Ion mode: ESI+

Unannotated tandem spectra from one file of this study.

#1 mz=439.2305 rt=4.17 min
msms <- data.frame(peak_mz = c(439.2304),
  y = c(9999))

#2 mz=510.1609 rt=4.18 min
msms <- data.frame(peak_mz = c(510.1609),
  y = c(9999))

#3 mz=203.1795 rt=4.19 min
msms <- data.frame(peak_mz = c(203.1796),
  y = c(9999))

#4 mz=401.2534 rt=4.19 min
msms <- data.frame(peak_mz = c(401.2534),
  y = c(9999))

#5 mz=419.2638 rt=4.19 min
msms <- data.frame(peak_mz = c(419.2639),
  y = c(9999))

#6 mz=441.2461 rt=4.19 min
msms <- data.frame(peak_mz = c(441.2461),
  y = c(9999))

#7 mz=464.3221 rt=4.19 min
msms <- data.frame(peak_mz = c(464.3219),
  y = c(9999))

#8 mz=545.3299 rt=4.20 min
msms <- data.frame(peak_mz = c(545.3299),
  y = c(9999))

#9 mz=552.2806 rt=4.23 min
msms <- data.frame(peak_mz = c(552.2805),
  y = c(9999))

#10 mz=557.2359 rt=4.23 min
msms <- data.frame(peak_mz = c(557.2358),
  y = c(9999))

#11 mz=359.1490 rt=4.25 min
msms <- data.frame(peak_mz = c(359.1489),
  y = c(9999))

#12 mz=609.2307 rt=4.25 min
msms <- data.frame(peak_mz = c(609.2308),
  y = c(9999))

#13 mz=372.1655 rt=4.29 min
msms <- data.frame(peak_mz = c(372.1655),
  y = c(9999))

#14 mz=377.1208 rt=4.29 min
msms <- data.frame(peak_mz = c(377.1208),
  y = c(9999))

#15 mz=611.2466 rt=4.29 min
msms <- data.frame(peak_mz = c(611.2465),
  y = c(9999))

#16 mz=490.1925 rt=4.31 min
msms <- data.frame(peak_mz = c(490.1922),
  y = c(9999))

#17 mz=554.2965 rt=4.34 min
msms <- data.frame(peak_mz = c(554.2965),
  y = c(9999))

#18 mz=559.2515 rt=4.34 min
msms <- data.frame(peak_mz = c(559.2517),
  y = c(9999))

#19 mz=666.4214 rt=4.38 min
msms <- data.frame(peak_mz = c(666.4213),
  y = c(9999))

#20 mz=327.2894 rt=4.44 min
msms <- data.frame(peak_mz = c(327.2896),
  y = c(9999))

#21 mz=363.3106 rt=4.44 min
msms <- data.frame(peak_mz = c(363.3107),
  y = c(9999))

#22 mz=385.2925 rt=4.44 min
msms <- data.frame(peak_mz = c(385.2927),
  y = c(9999))

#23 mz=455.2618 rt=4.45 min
msms <- data.frame(peak_mz = c(455.2617),
  y = c(9999))

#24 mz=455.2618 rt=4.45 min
msms <- data.frame(peak_mz = c(455.2614, 437.7717, 275.1975, 177.8732, 92.8721),
  y = c(9999, 236, 207, 233, 217))

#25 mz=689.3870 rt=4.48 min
msms <- data.frame(peak_mz = c(689.3873),
  y = c(9999))

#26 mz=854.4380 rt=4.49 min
msms <- data.frame(peak_mz = c(854.4379),
  y = c(9999))

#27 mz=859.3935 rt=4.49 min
msms <- data.frame(peak_mz = c(859.3932),
  y = c(9999))

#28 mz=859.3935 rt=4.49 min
msms <- data.frame(peak_mz = c(859.3981, 631.2531, 389.4047, 277.7963, 242.0384, 185.1008, 164.9628, 125.0874, 97.9176, 97.0288, 91.0401, 85.0290, 81.0336, 61.0291),
  y = c(9999, 1999, 1094, 1066, 1411, 1483, 1138, 1119, 1193, 1583, 1221, 2649, 1107, 1597))

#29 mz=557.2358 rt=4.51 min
msms <- data.frame(peak_mz = c(557.2360),
  y = c(9999))

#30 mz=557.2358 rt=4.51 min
msms <- data.frame(peak_mz = c(557.2360, 522.1467, 502.4030, 393.6512, 155.9489, 106.0109, 61.9153, 56.0241),
  y = c(9999, 406, 353, 347, 290, 309, 576, 255))

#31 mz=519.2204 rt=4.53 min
msms <- data.frame(peak_mz = c(519.2203),
  y = c(9999))

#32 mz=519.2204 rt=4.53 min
msms <- data.frame(peak_mz = c(519.2202, 204.9703, 96.8337, 93.2999, 91.2767, 74.1585, 72.0208, 67.2920, 51.8339),
  y = c(9999, 568, 810, 570, 581, 755, 544, 554, 560))

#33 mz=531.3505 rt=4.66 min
msms <- data.frame(peak_mz = c(531.3504),
  y = c(9999))

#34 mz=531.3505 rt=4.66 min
msms <- data.frame(peak_mz = c(531.3508, 350.7969, 286.2301, 78.0794, 59.0390, 50.0732),
  y = c(9999, 293, 281, 286, 295, 247))

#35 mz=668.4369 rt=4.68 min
msms <- data.frame(peak_mz = c(668.4371),
  y = c(9999))

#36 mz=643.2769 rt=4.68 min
msms <- data.frame(peak_mz = c(643.2767),
  y = c(9999))

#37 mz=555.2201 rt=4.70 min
msms <- data.frame(peak_mz = c(555.2200),
  y = c(9999))

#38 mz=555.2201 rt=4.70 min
msms <- data.frame(peak_mz = c(555.2205, 550.2500, 336.2804, 314.0822, 271.1593, 263.0692, 121.9679, 69.8800),
  y = c(9999, 310, 317, 319, 280, 295, 312, 360))

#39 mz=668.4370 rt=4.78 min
msms <- data.frame(peak_mz = c(668.4369),
  y = c(9999))

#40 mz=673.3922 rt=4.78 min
msms <- data.frame(peak_mz = c(673.3922),
  y = c(9999))

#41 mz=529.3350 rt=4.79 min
msms <- data.frame(peak_mz = c(529.3350),
  y = c(9999))

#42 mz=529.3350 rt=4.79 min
msms <- data.frame(peak_mz = c(529.3350, 455.0802, 414.6743, 244.9346),
  y = c(9999, 220, 193, 179))

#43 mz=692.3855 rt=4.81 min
msms <- data.frame(peak_mz = c(692.3856),
  y = c(9999))

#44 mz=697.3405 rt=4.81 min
msms <- data.frame(peak_mz = c(697.3405),
  y = c(9999))

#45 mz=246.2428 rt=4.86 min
msms <- data.frame(peak_mz = c(246.2428),
  y = c(9999))

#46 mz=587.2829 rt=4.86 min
msms <- data.frame(peak_mz = c(587.2830),
  y = c(9999))

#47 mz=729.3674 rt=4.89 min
msms <- data.frame(peak_mz = c(729.3674),
  y = c(9999))

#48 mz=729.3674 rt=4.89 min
msms <- data.frame(peak_mz = c(622.8268, 530.3718, 519.1686, 502.5764, 205.0763),
  y = c(9739, 9867, 9999, 9115, 9443))

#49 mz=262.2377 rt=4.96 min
msms <- data.frame(peak_mz = c(262.2377),
  y = c(9999))

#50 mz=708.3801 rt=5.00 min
msms <- data.frame(peak_mz = c(708.3804),
  y = c(9999))

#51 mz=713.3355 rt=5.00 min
msms <- data.frame(peak_mz = c(713.3356),
  y = c(9999))
